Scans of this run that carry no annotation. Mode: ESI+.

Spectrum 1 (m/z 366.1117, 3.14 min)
88.1136	56
139.0120	11
181.0613	20
223.1059	25
239.1475	10
265.1158	12
279.0922	100
282.1860	15
286.9046	10
296.9133	12
307.1862	11
324.1865	25
325.2276	36
331.2976	11
349.1927	12
349.2660	9
349.3060	37
366.1098	14

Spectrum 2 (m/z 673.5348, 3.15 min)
329.2422	100
367.2827	17
389.2622	6
613.5022	16
673.5339	65

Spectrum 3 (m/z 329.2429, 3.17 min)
98.9851	11
174.9939	5
176.9904	2
251.0030	1
251.0275	1
252.9980	6
270.1454	1
294.2020	1
311.3131	1
312.1591	1
312.2988	1
329.2432	100

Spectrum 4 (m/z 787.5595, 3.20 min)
173.0423	2
285.1705	6
309.2094	10
323.2232	2
367.2817	8
383.2461	4
397.2922	29
443.2595	74
503.1901	4
653.4863	2
653.5144	2
667.5200	9
705.4719	4
727.4272	2
727.4578	3
727.5092	3
727.5400	14
787.5675	100

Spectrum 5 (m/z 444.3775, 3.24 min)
59.0632	32
185.1179	1
310.2105	1
311.2946	6
315.1784	2
323.2289	2
324.2283	8
384.2492	1
384.2876	1
427.3084	3
444.3806	100

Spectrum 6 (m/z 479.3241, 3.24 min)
59.0633	8
88.1139	100
89.1170	22
479.3275	27

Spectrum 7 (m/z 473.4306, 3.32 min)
88.0779	2
88.1131	73
301.1483	2
413.2635	100
414.2740	5
415.2745	7
473.4329	72

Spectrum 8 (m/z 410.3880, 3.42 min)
88.1135	7
108.0807	3
113.1333	3
132.1378	3
140.1069	67
149.0233	62
150.0267	58
151.0289	37
167.0329	10
168.0379	8
169.0392	7
262.1506	4
280.1625	5
281.1663	7
392.2882	5
393.2904	100
395.3633	70
410.3863	79

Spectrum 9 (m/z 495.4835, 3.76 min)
88.1120	7
102.1296	4
103.1306	2
301.1406	4
323.3481	3
413.2648	100
477.3495	2
495.4875	25

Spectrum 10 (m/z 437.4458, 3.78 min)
88.1133	34
102.1286	4
140.1441	3
149.0237	62
150.0268	25
167.0335	10
168.0371	4
256.9640	3
261.1501	4
262.1509	5
279.1609	7
280.1608	8
350.3429	7
391.2861	5
391.2997	3
392.2887	82
420.3169	3
437.4465	100

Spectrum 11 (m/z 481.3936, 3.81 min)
88.1131	46
89.1163	23
90.1182	3
132.1398	11
257.0062	3
327.2884	90
361.0301	4
413.2612	6
421.0432	2
421.0982	2
421.2764	4
421.3100	3
423.2205	3
481.3996	100

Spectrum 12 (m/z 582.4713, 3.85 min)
88.1134	23
102.1296	2
192.0647	1
413.2577	2
413.2798	2
427.3053	3
504.2441	1
522.2596	2
524.3459	1
547.3522	3
582.4730	100

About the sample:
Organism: Mus musculus
Enos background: +/+
Genotype: db/db
Health: diabetic
Material: retina
Project: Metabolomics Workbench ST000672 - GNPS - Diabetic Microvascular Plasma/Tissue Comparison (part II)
